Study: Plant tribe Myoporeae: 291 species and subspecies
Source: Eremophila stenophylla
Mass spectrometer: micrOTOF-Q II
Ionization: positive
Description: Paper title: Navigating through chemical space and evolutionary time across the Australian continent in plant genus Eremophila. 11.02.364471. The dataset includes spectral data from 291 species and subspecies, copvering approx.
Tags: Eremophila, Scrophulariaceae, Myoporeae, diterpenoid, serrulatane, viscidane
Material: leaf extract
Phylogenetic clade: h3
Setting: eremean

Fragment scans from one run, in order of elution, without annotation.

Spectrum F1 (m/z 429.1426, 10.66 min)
145.0678 = 4
165.0570 = 11
173.0604 = 10
179.0334 = 21
180.0354 = 2
181.0857 = 100
182.0899 = 10
195.0656 = 8
203.0711 = 17
219.0991 = 3
231.0645 = 21
232.0716 = 3
233.0769 = 5
368.1163 = 3
399.1510 = 11
400.1526 = 3

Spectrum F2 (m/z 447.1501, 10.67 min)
165.0571 = 11
166.0607 = 13
179.0345 = 68
180.0409 = 8
181.0865 = 100
182.0883 = 16
189.0858 = 6
191.1059 = 5
195.0668 = 33
196.0664 = 6
202.0990 = 7
203.0698 = 5
219.0616 = 9
219.1023 = 18
231.0655 = 20
232.0677 = 6
233.1169 = 16
247.0969 = 14
249.0725 = 6
249.1178 = 6
277.1061 = 4
368.1250 = 8
369.1243 = 4
380.1187 = 4
381.1262 = 5
399.1444 = 13
415.1820 = 6
429.1566 = 13

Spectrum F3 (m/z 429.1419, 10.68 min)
145.0646 = 2
165.0553 = 11
173.0605 = 12
174.0638 = 2
179.0354 = 22
180.0356 = 2
181.0860 = 100
182.0900 = 9
195.0663 = 2
203.0704 = 19
204.0706 = 3
219.1012 = 2
231.0653 = 21
232.0707 = 2
233.0791 = 5
368.1303 = 2
399.1465 = 10
400.1449 = 4

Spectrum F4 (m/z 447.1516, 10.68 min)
165.0531 = 26
166.0612 = 16
179.0337 = 100
180.0378 = 8
181.0850 = 99
182.0898 = 17
189.0921 = 6
191.1058 = 14
195.0662 = 34
196.0636 = 7
202.0990 = 8
203.0688 = 7
205.0868 = 5
219.0983 = 23
231.0661 = 33
232.0691 = 8
233.1172 = 23
234.1254 = 7
235.0914 = 6
247.1003 = 7
249.0740 = 5
277.1073 = 5
368.1269 = 18
369.1319 = 7
380.1209 = 9
399.1465 = 19
429.1570 = 14
430.1543 = 5

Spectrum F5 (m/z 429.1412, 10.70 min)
145.0637 = 2
165.0529 = 16
166.0588 = 2
173.0600 = 12
179.0332 = 22
181.0861 = 100
182.0893 = 10
195.0675 = 4
203.0706 = 17
219.1011 = 2
231.0647 = 21
232.0698 = 5
233.0825 = 6
368.1219 = 4
399.1437 = 13
400.1489 = 5

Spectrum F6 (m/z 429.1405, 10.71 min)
165.0549 = 12
166.0600 = 2
173.0587 = 14
179.0338 = 17
181.0867 = 100
182.0898 = 12
195.0639 = 4
203.0702 = 19
219.1011 = 3
231.0648 = 24
232.0763 = 3
233.0837 = 3
368.1161 = 2
399.1412 = 14
400.1493 = 2

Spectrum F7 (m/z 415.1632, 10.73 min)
151.0735 = 25
152.0746 = 4
165.0549 = 100
166.0626 = 17
167.0655 = 5
172.0846 = 5
179.0332 = 34
179.0768 = 7
181.0861 = 58
182.0920 = 5
189.0859 = 4
195.0703 = 6
203.1076 = 12
209.0847 = 5
217.0905 = 7
219.0690 = 3
219.1050 = 6
220.1043 = 3
231.0696 = 11
233.0802 = 9
236.1047 = 3
351.1219 = 4
353.1364 = 4
364.1093 = 4
369.1318 = 4
369.2139 = 3
379.1600 = 9
415.1693 = 8

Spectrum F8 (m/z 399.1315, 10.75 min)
151.0758 = 100
152.0782 = 10
165.0561 = 24
166.0563 = 3
173.0608 = 2
179.0343 = 11
203.0718 = 4
231.0641 = 5
233.0840 = 3
369.1330 = 9

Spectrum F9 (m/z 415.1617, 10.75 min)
91.0607 = 4
151.0746 = 34
165.0547 = 100
166.0611 = 22
173.0617 = 5
179.0367 = 41
179.0630 = 22
180.0365 = 4
181.0448 = 5
181.0855 = 65
182.0870 = 14
189.0922 = 7
195.0678 = 9
203.1106 = 4
205.0834 = 10
217.0880 = 8
219.0772 = 7
231.0715 = 9
233.0792 = 9
249.0808 = 6
348.1874 = 4
357.1315 = 5
363.1256 = 4
369.1292 = 5
379.1341 = 6
380.1670 = 7
385.1587 = 6
411.7257 = 4

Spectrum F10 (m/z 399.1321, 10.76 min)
151.0754 = 100
152.0791 = 8
165.0545 = 20
166.0578 = 2
173.0583 = 3
179.0347 = 11
203.0689 = 4
231.0633 = 4
233.0798 = 3
369.1320 = 8
370.1323 = 2

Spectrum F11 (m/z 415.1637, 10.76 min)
115.0589 = 4
123.0809 = 5
151.0764 = 44
165.0547 = 100
166.0607 = 37
179.0345 = 44
180.0305 = 5
181.0875 = 52
182.0895 = 11
189.0878 = 8
191.0698 = 4
191.1750 = 4
195.0679 = 4
203.1024 = 12
205.0815 = 6
217.0859 = 15
219.0636 = 6
219.1046 = 6
231.0653 = 5
233.0788 = 12
249.1099 = 5
304.0997 = 4
333.1229 = 4
348.1242 = 6
369.1374 = 8
379.1548 = 7
381.1542 = 5
399.1374 = 5

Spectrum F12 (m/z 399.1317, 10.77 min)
151.0758 = 100
152.0784 = 11
165.0549 = 27
173.0608 = 4
179.0336 = 13
203.0723 = 5
231.0651 = 4
233.0804 = 5
369.1348 = 9
370.1333 = 2

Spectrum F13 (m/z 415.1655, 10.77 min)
136.0502 = 4
151.0791 = 16
165.0538 = 100
166.0631 = 20
175.0827 = 4
179.0332 = 38
181.0876 = 64
182.0884 = 10
187.0723 = 4
195.0642 = 6
201.0919 = 4
203.0642 = 4
203.1023 = 4
205.0815 = 5
217.0829 = 8
219.0669 = 5
219.1022 = 9
221.1449 = 3
231.0632 = 13
233.0826 = 5
249.1162 = 4
261.1402 = 5
323.1237 = 4
326.1006 = 3
353.1394 = 4
369.1441 = 8
379.1591 = 5
399.1388 = 5

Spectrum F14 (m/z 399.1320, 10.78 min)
151.0759 = 100
152.0794 = 9
165.0544 = 24
166.0573 = 3
173.0632 = 4
179.0338 = 13
203.0683 = 3
231.0652 = 4
233.0831 = 3
369.1352 = 7

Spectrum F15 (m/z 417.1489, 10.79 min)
151.0789 = 34
152.0816 = 14
153.0571 = 7
165.0544 = 100
166.0566 = 23
172.0939 = 6
179.0350 = 55
181.0846 = 34
182.0900 = 11
189.1183 = 6
191.0947 = 5
203.1077 = 18
205.0871 = 12
215.0631 = 6
217.0820 = 11
219.0662 = 6
231.0661 = 24
233.0762 = 6
235.1111 = 6
249.0771 = 6
261.0595 = 6
338.1152 = 6
351.1142 = 9
363.1392 = 6
369.1197 = 11
379.1510 = 6
381.1378 = 11
399.1477 = 8

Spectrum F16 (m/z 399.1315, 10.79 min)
151.0758 = 100
152.0782 = 11
165.0554 = 35
166.0599 = 3
173.0598 = 4
179.0331 = 14
189.0912 = 2
203.0709 = 4
231.0616 = 5
233.0833 = 5
369.1321 = 8
370.1305 = 3

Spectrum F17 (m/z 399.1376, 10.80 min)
151.0756 = 100
152.0804 = 11
165.0550 = 48
166.0589 = 4
173.0572 = 4
179.0346 = 13
180.0361 = 2
203.0694 = 3
231.0658 = 6
233.0806 = 3
363.1307 = 2
369.1374 = 12
370.1405 = 2
399.1415 = 5

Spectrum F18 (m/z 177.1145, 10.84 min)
77.0357 = 10
81.0713 = 15
89.0384 = 10
91.0536 = 10
93.0732 = 6
95.0883 = 12
117.0385 = 4
121.0664 = 100
122.0693 = 9
147.0807 = 4

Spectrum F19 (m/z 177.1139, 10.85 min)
77.0656 = 4
81.0679 = 4
91.0545 = 8
93.0692 = 12
95.0835 = 4
117.0353 = 4
121.0634 = 100
122.0677 = 14

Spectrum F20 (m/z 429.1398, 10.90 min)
81.0335 = 3
123.0448 = 2
145.0664 = 4
165.0540 = 24
166.0602 = 4
173.0602 = 14
179.0352 = 22
181.0855 = 100
182.0912 = 8
183.0876 = 3
193.0500 = 16
194.0502 = 4
203.0753 = 14
204.0755 = 3
205.0859 = 3
209.0818 = 6
210.0816 = 3
219.1002 = 3
231.0650 = 22
231.1208 = 4
233.0754 = 7
249.1056 = 2
368.1305 = 3
369.1428 = 2
380.1224 = 3
399.1457 = 12
400.1406 = 4
411.1386 = 3

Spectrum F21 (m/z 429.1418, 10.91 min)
148.0612 = 2
165.0542 = 25
166.0644 = 4
173.0588 = 10
179.0331 = 17
181.0851 = 100
182.0917 = 10
193.0501 = 14
194.0487 = 3
195.0686 = 5
203.0694 = 17
205.0788 = 3
209.0853 = 4
231.0667 = 19
232.0637 = 5
233.0777 = 5
234.0820 = 2
249.1092 = 2
368.1225 = 3
368.1956 = 2
383.1565 = 3
399.1465 = 8
400.1591 = 2
411.1377 = 3
411.1757 = 3

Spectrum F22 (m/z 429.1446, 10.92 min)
148.0511 = 3
150.0569 = 2
165.0547 = 26
166.0590 = 3
173.0596 = 16
174.0678 = 2
179.0358 = 15
181.0860 = 100
182.0908 = 7
189.0950 = 2
193.0498 = 22
193.0906 = 2
203.0739 = 10
204.0753 = 4
209.0811 = 6
209.1182 = 2
219.1032 = 2
231.0649 = 17
232.0641 = 5
233.0797 = 5
249.1074 = 3
352.1360 = 4
383.1511 = 4
393.1397 = 3
399.1429 = 7
411.1413 = 3
411.1923 = 2

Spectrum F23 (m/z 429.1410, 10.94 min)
81.0328 = 3
165.0544 = 24
173.0594 = 9
179.0340 = 17
181.0849 = 100
182.0887 = 10
183.0844 = 3
191.0637 = 3
193.0506 = 31
194.0574 = 4
195.0599 = 3
203.0703 = 11
204.0751 = 3
209.0798 = 6
219.0972 = 2
231.0627 = 20
232.0702 = 3
233.0817 = 4
243.0675 = 2
247.1043 = 3
249.1099 = 4
352.1263 = 3
368.1649 = 3
383.1487 = 2
384.2318 = 2
393.1414 = 3
399.1496 = 9
411.1394 = 2

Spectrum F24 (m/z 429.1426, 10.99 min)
81.0331 = 2
145.0665 = 3
165.0543 = 26
166.0571 = 4
173.0591 = 9
175.0750 = 3
179.0336 = 16
181.0860 = 100
182.0888 = 14
193.0482 = 40
194.0540 = 4
195.0642 = 3
203.0706 = 12
204.0759 = 2
205.0797 = 2
209.0821 = 5
219.0997 = 2
221.0820 = 2
231.0673 = 15
233.0782 = 10
234.0813 = 2
247.0985 = 3
343.1176 = 2
380.1160 = 2
383.1403 = 2
393.1372 = 3
399.1432 = 4
411.1417 = 5

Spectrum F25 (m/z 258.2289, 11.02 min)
67.0538 = 6
81.0691 = 17
83.0818 = 5
93.0693 = 15
95.0856 = 14
97.0978 = 14
107.0835 = 10
109.1018 = 27
122.1001 = 5
123.1168 = 100
124.1243 = 15
135.1179 = 53
149.1311 = 92
150.1345 = 7
205.1949 = 43
205.2525 = 7
206.1926 = 10
215.8734 = 7

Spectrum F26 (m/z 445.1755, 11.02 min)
81.0317 = 5
136.0506 = 4
165.0549 = 20
166.0596 = 16
179.0332 = 31
181.0859 = 100
182.0874 = 12
183.0920 = 4
191.1071 = 6
195.0646 = 85
196.0636 = 4
202.0977 = 4
205.0813 = 5
219.0627 = 4
219.1038 = 9
231.0609 = 9
231.0915 = 9
231.1296 = 4
233.0784 = 5
248.1008 = 4
368.1288 = 6
383.1379 = 4
396.1298 = 6
399.1383 = 6
399.2054 = 6
409.1710 = 5
411.1611 = 4
427.1782 = 6

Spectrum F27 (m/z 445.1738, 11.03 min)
136.0489 = 4
165.0531 = 13
166.0640 = 7
179.0341 = 18
181.0866 = 100
182.0894 = 7
182.1484 = 4
191.1062 = 5
195.0659 = 60
196.0761 = 5
202.0958 = 4
203.0797 = 5
204.0791 = 4
209.0837 = 4
219.0647 = 5
231.0652 = 9
233.1133 = 4
247.0910 = 5
249.1124 = 5
259.1062 = 4
368.1238 = 8
368.1688 = 4
372.1513 = 4
379.1066 = 4
399.1483 = 5
409.1665 = 9
409.2534 = 4
429.1451 = 6

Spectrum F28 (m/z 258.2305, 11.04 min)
69.0678 = 7
81.0670 = 23
83.0845 = 5
93.0684 = 6
95.0862 = 21
97.1034 = 11
107.0852 = 8
109.0976 = 22
121.1031 = 5
123.1171 = 100
124.1207 = 14
135.1166 = 58
136.1198 = 5
147.1107 = 6
149.1323 = 77
150.1372 = 7
159.1371 = 5
163.1375 = 6
205.1985 = 48
206.1986 = 6

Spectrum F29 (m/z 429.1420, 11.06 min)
145.0609 = 2
165.0551 = 14
166.0627 = 2
173.0602 = 15
179.0327 = 20
181.0870 = 100
182.0882 = 13
193.0463 = 2
195.0673 = 4
203.0707 = 15
204.0757 = 3
231.0653 = 23
233.0860 = 5
368.1263 = 3
399.1438 = 11
400.1505 = 3

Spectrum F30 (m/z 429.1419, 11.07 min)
145.0669 = 3
165.0549 = 14
173.0605 = 10
174.0631 = 2
179.0341 = 18
181.0862 = 100
182.0878 = 9
195.0650 = 4
203.0698 = 17
204.0713 = 2
231.0652 = 20
232.0689 = 3
233.0798 = 5
399.1415 = 11
400.1481 = 3
